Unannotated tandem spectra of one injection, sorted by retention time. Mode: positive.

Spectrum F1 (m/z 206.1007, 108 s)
```text
(124.971,14),
(139.053,100),
(140.053,11),
(148.057,58),
(149.057,13),
(167.015,10),
(170.960,8),
(181.952,10),
(186.933,9),
(188.969,7),
(189.992,8)
```

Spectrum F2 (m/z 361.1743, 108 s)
```text
(103.058,7),
(111.054,7),
(123.052,5),
(128.082,9),
(139.052,7),
(146.097,13),
(175.054,8),
(193.066,6),
(195.986,6),
(212.092,23),
(230.095,6),
(243.865,6),
(259.905,7),
(263.107,26),
(285.856,5),
(289.152,6),
(302.122,15),
(336.912,5),
(345.132,10),
(345.154,8),
(359.206,7),
(361.172,100)
```

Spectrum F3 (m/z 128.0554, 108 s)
```text
(82.076,20),
(96.032,26),
(99.003,23),
(100.028,27),
(105.039,58),
(108.985,21),
(114.044,100),
(115.008,61),
(117.013,14),
(126.055,25)
```

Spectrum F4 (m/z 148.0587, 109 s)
```text
(84.961,5),
(87.028,5),
(89.063,4),
(90.948,4),
(96.994,5),
(105.042,7),
(114.042,6),
(115.007,4),
(117.047,7),
(119.003,2),
(125.001,4),
(126.042,7),
(128.989,3),
(130.015,6),
(133.019,7),
(137.009,3),
(139.053,100),
(140.055,6),
(142.981,4),
(148.058,39)
```

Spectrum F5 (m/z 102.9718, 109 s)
```text
(83.012,9),
(84.960,100),
(85.045,5),
(88.024,11),
(102.970,17)
```

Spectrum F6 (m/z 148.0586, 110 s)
```text
(78.999,7),
(84.947,4),
(97.996,6),
(105.042,9),
(116.973,8),
(126.048,15),
(127.030,8),
(129.102,8),
(130.988,5),
(139.053,100),
(139.951,3),
(140.053,7),
(140.816,4),
(144.980,10),
(145.015,5),
(148.057,64)
```

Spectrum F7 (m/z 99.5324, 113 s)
```text
(80.995,28),
(88.024,80),
(97.027,100)
```

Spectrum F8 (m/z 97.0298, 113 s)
```text
(79.002,73),
(87.004,100)
```

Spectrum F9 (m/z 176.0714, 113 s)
```text
(87.046,5),
(106.994,3),
(124.018,6),
(132.045,6),
(138.961,17),
(141.048,1),
(145.014,6),
(149.010,5),
(153.970,4),
(154.099,2),
(156.976,10),
(158.969,5),
(170.957,5),
(176.070,100)
```

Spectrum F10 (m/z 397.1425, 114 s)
```text
(115.115,4),
(193.045,3),
(207.050,3),
(215.901,5),
(219.055,8),
(220.061,3),
(232.938,7),
(233.066,3),
(237.065,3),
(243.049,3),
(263.076,13),
(277.109,4),
(281.110,4),
(306.921,4),
(307.114,12),
(308.110,5),
(351.087,5),
(351.132,100),
(352.135,33),
(353.131,3),
(369.017,4),
(384.355,3)
```

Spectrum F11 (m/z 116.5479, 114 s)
```text
(105.039,100),
(114.045,45),
(115.008,17)
```

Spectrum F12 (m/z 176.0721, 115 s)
```text
(106.992,2),
(112.994,2),
(117.079,2),
(125.005,2),
(132.046,2),
(138.966,2),
(141.052,4),
(145.020,3),
(153.034,4),
(154.057,11),
(156.977,3),
(157.999,3),
(158.972,2),
(169.037,3),
(176.071,100)
```

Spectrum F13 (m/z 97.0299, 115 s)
```text
(78.998,100),
(86.742,7)
```

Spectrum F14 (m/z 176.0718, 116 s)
```text
(106.996,4),
(132.043,6),
(135.062,2),
(138.966,2),
(140.963,3),
(141.050,2),
(146.961,2),
(149.009,2),
(152.044,2),
(154.058,16),
(155.062,2),
(156.973,6),
(157.016,2),
(158.005,3),
(158.970,5),
(159.967,2),
(163.026,3),
(165.982,3),
(166.971,2),
(176.070,100)
```

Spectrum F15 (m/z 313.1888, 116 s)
```text
(89.063,41),
(100.051,25),
(133.084,42),
(133.105,34),
(134.082,28),
(145.086,68),
(168.114,34),
(169.130,33),
(207.124,36),
(254.096,24),
(258.901,41),
(261.915,33),
(269.922,27),
(276.910,58),
(277.013,27),
(288.938,32),
(294.920,100),
(295.046,36),
(295.171,33),
(295.918,35),
(296.912,33),
(308.910,41)
```

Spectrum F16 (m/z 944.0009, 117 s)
```text
(157.090,4),
(191.180,10),
(518.354,13),
(600.148,11),
(624.375,3),
(636.750,8),
(686.307,10),
(694.346,3),
(719.010,13),
(720.375,12),
(720.703,9),
(739.607,3),
(742.850,9),
(761.230,9),
(786.777,5),
(792.268,7),
(792.737,8),
(840.565,5),
(858.962,15),
(943.995,100)
```

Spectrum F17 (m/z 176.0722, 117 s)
```text
(106.993,3),
(113.074,2),
(116.977,2),
(120.037,3),
(120.953,2),
(123.036,3),
(125.003,5),
(128.949,2),
(132.043,5),
(133.017,2),
(133.983,3),
(137.011,4),
(141.049,4),
(142.981,2),
(145.056,3),
(149.055,2),
(153.051,3),
(154.057,32),
(156.979,2),
(163.029,3),
(169.003,2),
(176.070,100)
```

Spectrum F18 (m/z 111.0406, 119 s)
```text
(79.019,100),
(88.021,55),
(97.028,54),
(109.067,4)
```

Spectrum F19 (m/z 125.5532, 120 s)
```text
(88.955,100),
(88.989,51),
(97.009,87),
(105.036,75),
(108.063,24),
(108.959,62),
(117.087,58)
```

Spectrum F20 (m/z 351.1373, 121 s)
```text
(174.985,15),
(191.059,11),
(207.058,13),
(215.009,11),
(219.051,39),
(233.097,11),
(237.066,43),
(255.045,13),
(263.072,12),
(271.003,16),
(273.059,21),
(273.845,12),
(284.859,12),
(290.110,16),
(293.957,12),
(300.906,12),
(304.891,13),
(307.111,12),
(332.879,15),
(334.025,13),
(349.187,21),
(351.142,100)
```

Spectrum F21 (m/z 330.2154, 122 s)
```text
(101.063,12),
(133.086,8),
(145.100,6),
(152.101,9),
(174.043,6),
(176.073,11),
(189.115,6),
(195.129,5),
(246.852,6),
(276.908,25),
(291.923,6),
(294.919,27),
(300.927,7),
(312.930,11),
(312.969,6),
(313.062,7),
(313.187,100),
(314.192,23),
(314.260,7),
(318.894,7),
(327.917,6),
(330.213,11)
```

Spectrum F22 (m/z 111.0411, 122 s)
```text
(79.019,58),
(88.025,100),
(99.896,13)
```

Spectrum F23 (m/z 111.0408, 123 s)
```text
(79.020,41),
(88.025,100),
(89.025,27),
(97.032,5),
(99.017,30),
(102.034,23)
```

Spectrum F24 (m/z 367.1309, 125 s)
```text
(189.042,6),
(207.053,7),
(233.069,12),
(251.081,10),
(277.096,22),
(278.102,3),
(295.106,2),
(321.122,100),
(322.126,9),
(323.130,3),
(367.127,2)
```

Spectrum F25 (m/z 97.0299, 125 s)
```text
(78.997,100)
```

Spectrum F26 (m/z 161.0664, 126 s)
```text
(104.028,1),
(117.039,3),
(119.004,1),
(124.023,1),
(125.989,1),
(126.015,1),
(126.044,7),
(135.049,1),
(138.044,1),
(139.052,12),
(143.999,1),
(145.017,2),
(148.057,5),
(161.066,100)
```

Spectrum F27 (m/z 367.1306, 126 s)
```text
(189.043,7),
(207.054,7),
(233.070,10),
(251.081,7),
(277.095,20),
(295.105,3),
(321.123,100),
(322.126,13),
(367.131,3)
```

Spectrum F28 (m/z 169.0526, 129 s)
```text
(117.051,17),
(145.485,14),
(155.335,3),
(169.051,100)
```

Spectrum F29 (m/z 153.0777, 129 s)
```text
(74.978,13),
(105.039,12),
(107.049,7),
(124.917,9),
(125.146,4),
(133.985,15),
(134.068,12),
(135.098,9),
(139.016,8),
(148.025,8),
(153.075,100)
```

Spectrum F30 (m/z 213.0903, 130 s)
```text
(117.036,3),
(132.046,10),
(138.043,26),
(146.057,13),
(147.046,18),
(158.942,7),
(160.055,58),
(161.058,6),
(165.965,13),
(176.984,8),
(177.933,6),
(182.066,39),
(184.914,4),
(188.970,8),
(195.122,5),
(196.120,1),
(207.050,10),
(207.981,8),
(213.088,100)
```

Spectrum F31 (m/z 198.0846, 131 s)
```text
(120.046,1),
(123.118,1),
(132.046,2),
(144.040,1),
(154.058,7),
(154.813,1),
(155.043,1),
(156.970,1),
(157.018,1),
(157.083,1),
(167.065,8),
(168.954,2),
(174.981,2),
(176.070,21),
(176.217,2),
(178.064,2),
(180.103,1),
(181.043,2),
(189.045,1),
(191.045,1),
(193.041,1),
(198.084,100)
```

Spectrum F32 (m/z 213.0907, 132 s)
```text
(88.952,23),
(95.088,18),
(107.070,24),
(153.164,18),
(159.943,19),
(160.058,97),
(163.028,14),
(167.065,8),
(170.968,18),
(172.033,21),
(182.068,46),
(188.978,30),
(191.941,21),
(194.910,14),
(195.017,25),
(213.088,100)
```

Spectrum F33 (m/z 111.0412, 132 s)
```text
(79.018,87),
(91.026,100),
(92.985,69),
(97.030,19),
(99.009,96)
```

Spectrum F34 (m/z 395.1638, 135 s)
```text
(137.014,8),
(152.109,11),
(191.061,8),
(219.055,17),
(228.114,7),
(234.116,10),
(237.065,20),
(263.067,13),
(296.049,9),
(296.342,8),
(304.897,8),
(317.098,10),
(320.894,10),
(321.889,11),
(328.027,8),
(338.891,8),
(347.213,7),
(351.133,13),
(377.162,9),
(383.814,8),
(393.176,10),
(395.165,100)
```

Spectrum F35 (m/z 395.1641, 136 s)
```text
(156.076,10),
(165.888,10),
(178.092,10),
(233.071,12),
(238.074,10),
(264.134,10),
(276.083,11),
(287.111,9),
(298.879,9),
(307.099,9),
(320.893,10),
(334.901,10),
(345.920,11),
(349.925,14),
(350.267,12),
(351.834,9),
(357.038,12),
(374.911,15),
(384.068,12),
(384.703,14),
(392.914,9),
(395.162,100)
```

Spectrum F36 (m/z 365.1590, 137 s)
```text
(162.133,1),
(189.042,1),
(200.076,1),
(233.070,1),
(250.142,1),
(268.920,1),
(275.178,1),
(277.090,1),
(280.935,1),
(282.180,1),
(282.964,1),
(321.018,1),
(321.138,1),
(321.179,1),
(346.052,1),
(350.688,1),
(363.157,1),
(365.157,100)
```

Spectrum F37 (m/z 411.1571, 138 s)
```text
(189.044,5),
(207.054,6),
(233.070,10),
(251.081,10),
(277.096,7),
(321.122,9),
(365.149,100),
(366.152,16),
(367.151,5)
```

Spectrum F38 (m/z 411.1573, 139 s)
```text
(189.044,5),
(207.054,6),
(233.069,8),
(251.080,9),
(277.097,12),
(321.123,14),
(365.149,100),
(366.151,11),
(367.156,2)
```

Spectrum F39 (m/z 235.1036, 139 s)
```text
(147.119,5),
(160.058,30),
(161.069,10),
(167.068,21),
(182.071,17),
(183.072,3),
(189.043,6),
(190.984,5),
(191.010,3),
(193.944,7),
(198.933,6),
(207.054,13),
(216.941,9),
(216.967,8),
(217.074,7),
(219.053,16),
(222.096,2),
(224.056,12),
(225.069,7),
(232.060,7),
(232.814,3),
(235.104,100)
```

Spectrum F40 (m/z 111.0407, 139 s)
```text
(80.855,6),
(88.022,72),
(89.021,15),
(90.526,100),
(98.515,28),
(99.012,31),
(99.530,73),
(100.427,12),
(108.518,27)
```

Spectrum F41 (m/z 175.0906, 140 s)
```text
(96.043,10),
(114.097,9),
(119.001,10),
(123.017,12),
(128.021,8),
(128.110,10),
(131.061,15),
(135.977,12),
(138.963,26),
(138.988,10),
(146.956,11),
(154.074,13),
(156.973,29),
(157.977,10),
(158.974,9),
(159.028,13),
(159.947,3),
(165.036,12),
(165.066,14),
(175.091,100)
```

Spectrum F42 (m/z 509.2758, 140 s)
```text
(183.080,82),
(185.076,43),
(230.035,18),
(291.080,19),
(330.778,17),
(330.973,20),
(332.868,20),
(339.045,17),
(340.978,20),
(346.175,100),
(387.853,19),
(396.804,18),
(408.931,24),
(411.850,19),
(415.100,17),
(434.362,32),
(446.148,23),
(462.081,17),
(463.834,25),
(474.337,25),
(492.853,18),
(507.497,65)
```

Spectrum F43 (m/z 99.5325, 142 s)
```text
(88.021,98),
(88.257,29),
(97.029,100)
```

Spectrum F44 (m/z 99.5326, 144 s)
```text
(79.016,50),
(80.991,35),
(81.002,54),
(88.026,100),
(91.028,60),
(97.031,73)
```

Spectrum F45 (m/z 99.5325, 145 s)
```text
(80.997,27),
(88.023,100)
```

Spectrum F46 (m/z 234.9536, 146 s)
```text
(112.991,8),
(136.944,11),
(145.025,2),
(188.912,9),
(189.048,8),
(191.050,3),
(199.932,19),
(200.947,7),
(203.029,5),
(204.068,10),
(209.072,3),
(211.957,9),
(216.941,5),
(219.016,8),
(219.052,21),
(222.085,11),
(234.953,100)
```

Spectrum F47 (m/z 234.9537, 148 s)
```text
(95.086,7),
(147.120,13),
(148.984,6),
(158.994,12),
(170.949,9),
(173.007,7),
(191.064,8),
(198.926,8),
(200.996,3),
(207.051,7),
(212.103,7),
(216.946,12),
(219.051,29),
(221.065,7),
(227.079,9),
(231.085,9),
(234.952,100)
```

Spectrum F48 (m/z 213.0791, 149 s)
```text
(89.059,16),
(112.992,11),
(114.952,15),
(124.027,13),
(124.975,15),
(131.004,10),
(138.031,11),
(142.984,25),
(147.041,18),
(149.012,12),
(160.046,24),
(168.977,10),
(173.928,11),
(179.050,12),
(181.066,18),
(182.062,13),
(190.042,12),
(193.063,15),
(195.121,11),
(201.066,17),
(202.994,10),
(213.078,100)
```

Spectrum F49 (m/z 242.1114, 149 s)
```text
(157.079,2),
(164.052,2),
(165.101,2),
(183.137,1),
(185.904,1),
(189.044,4),
(190.041,1),
(198.087,3),
(201.076,1),
(213.144,2),
(215.920,2),
(219.958,2),
(220.094,12),
(222.093,2),
(223.029,1),
(223.151,1),
(223.174,2),
(230.169,2),
(233.054,1),
(234.053,2),
(240.019,2),
(242.110,100)
```

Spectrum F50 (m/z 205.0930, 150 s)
```text
(136.050,1),
(139.051,1),
(148.062,1),
(152.061,1),
(152.074,1),
(161.065,10),
(162.067,1),
(163.028,1),
(181.041,1),
(183.078,22),
(188.974,1),
(189.046,3),
(205.091,100)
```

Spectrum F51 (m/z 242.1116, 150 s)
```text
(95.103,4),
(145.051,5),
(152.063,2),
(154.055,5),
(189.083,4),
(193.043,3),
(198.083,10),
(199.047,2),
(201.045,2),
(202.108,2),
(219.050,3),
(220.099,18),
(221.102,1),
(225.035,3),
(230.093,5),
(230.926,4),
(233.079,4),
(237.060,6),
(242.110,100)
```

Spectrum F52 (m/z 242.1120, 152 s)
```text
(97.028,5),
(101.061,4),
(137.008,4),
(138.094,5),
(145.050,5),
(154.057,5),
(158.084,3),
(159.008,3),
(161.061,8),
(174.071,15),
(189.080,4),
(195.031,3),
(198.084,17),
(204.914,3),
(207.056,4),
(215.033,4),
(220.097,13),
(224.935,6),
(230.942,6),
(239.930,4),
(240.187,5),
(242.111,100)
```

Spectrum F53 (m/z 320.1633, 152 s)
```text
(108.082,4),
(135.058,15),
(144.073,4),
(157.085,3),
(163.050,55),
(171.069,5),
(180.105,3),
(181.059,14),
(232.936,11),
(233.900,5),
(241.944,4),
(263.057,4),
(288.138,4),
(290.892,6),
(298.101,6),
(299.096,5),
(300.886,4),
(302.169,3),
(309.916,4),
(312.912,3),
(318.182,3),
(320.160,100)
```

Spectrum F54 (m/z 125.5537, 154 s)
```text
(84.960,100),
(88.955,31),
(96.033,44),
(105.004,26),
(120.980,22)
```

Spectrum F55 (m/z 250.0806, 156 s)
```text
(107.051,40),
(115.039,21),
(116.072,32),
(137.029,23),
(149.097,22),
(155.917,23),
(158.926,16),
(165.010,21),
(176.901,23),
(179.018,14),
(182.078,13),
(182.996,15),
(184.058,44),
(190.942,15),
(193.061,16),
(212.916,41),
(214.921,32),
(230.926,26),
(232.936,13),
(234.963,13),
(241.077,16),
(250.078,100)
```

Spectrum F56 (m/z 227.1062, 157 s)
```text
(113.025,1),
(117.042,1),
(133.084,1),
(145.019,1),
(161.066,6),
(182.076,1),
(183.078,10),
(189.045,2),
(196.087,1),
(205.091,16),
(206.093,1),
(207.052,2),
(227.105,100)
```

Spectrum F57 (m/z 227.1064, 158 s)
```text
(86.091,11),
(127.073,2),
(161.043,8),
(163.026,3),
(175.038,6),
(183.079,11),
(184.990,3),
(190.058,11),
(192.058,1),
(196.033,8),
(196.086,14),
(205.092,10),
(205.202,3),
(206.091,21),
(207.028,4),
(207.056,22),
(209.949,16),
(210.109,7),
(227.105,100)
```

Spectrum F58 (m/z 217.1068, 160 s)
```text
(105.034,3),
(115.005,3),
(120.082,2),
(128.986,2),
(157.082,7),
(170.959,3),
(173.927,1),
(175.053,2),
(180.943,3),
(189.044,2),
(197.991,3),
(198.956,10),
(199.167,3),
(203.157,3),
(209.078,3),
(217.105,100)
```

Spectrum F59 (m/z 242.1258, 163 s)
```text
(127.036,60),
(131.070,47),
(173.034,47),
(175.088,30),
(176.079,24),
(194.012,36),
(197.044,55),
(197.101,52),
(200.062,50),
(204.928,44),
(219.077,39),
(222.887,26),
(223.048,28),
(224.056,27),
(228.067,47),
(230.928,100),
(231.040,67),
(231.932,26),
(232.935,38),
(233.941,54),
(239.005,38),
(240.056,42)
```

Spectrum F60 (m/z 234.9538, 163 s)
```text
(107.048,9),
(115.004,4),
(129.051,8),
(151.030,9),
(167.931,8),
(189.049,12),
(190.021,8),
(191.057,6),
(192.064,14),
(198.928,13),
(199.933,6),
(206.031,10),
(207.051,6),
(209.074,6),
(212.753,3),
(216.948,6),
(217.067,9),
(218.031,8),
(219.018,5),
(219.053,56),
(222.053,3),
(234.951,100)
```

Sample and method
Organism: Homo sapiens
Mass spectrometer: maXis
Study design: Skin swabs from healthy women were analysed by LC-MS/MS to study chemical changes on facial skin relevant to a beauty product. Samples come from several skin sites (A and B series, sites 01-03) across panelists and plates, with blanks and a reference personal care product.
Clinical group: healthy
Method: C18 reverse phase, ESI positive, maXis
Material: facial skin swab
Extract: ethanol-water 1:1
Study: Shiseido skin samples
Tags: skin, beauty products
MassIVE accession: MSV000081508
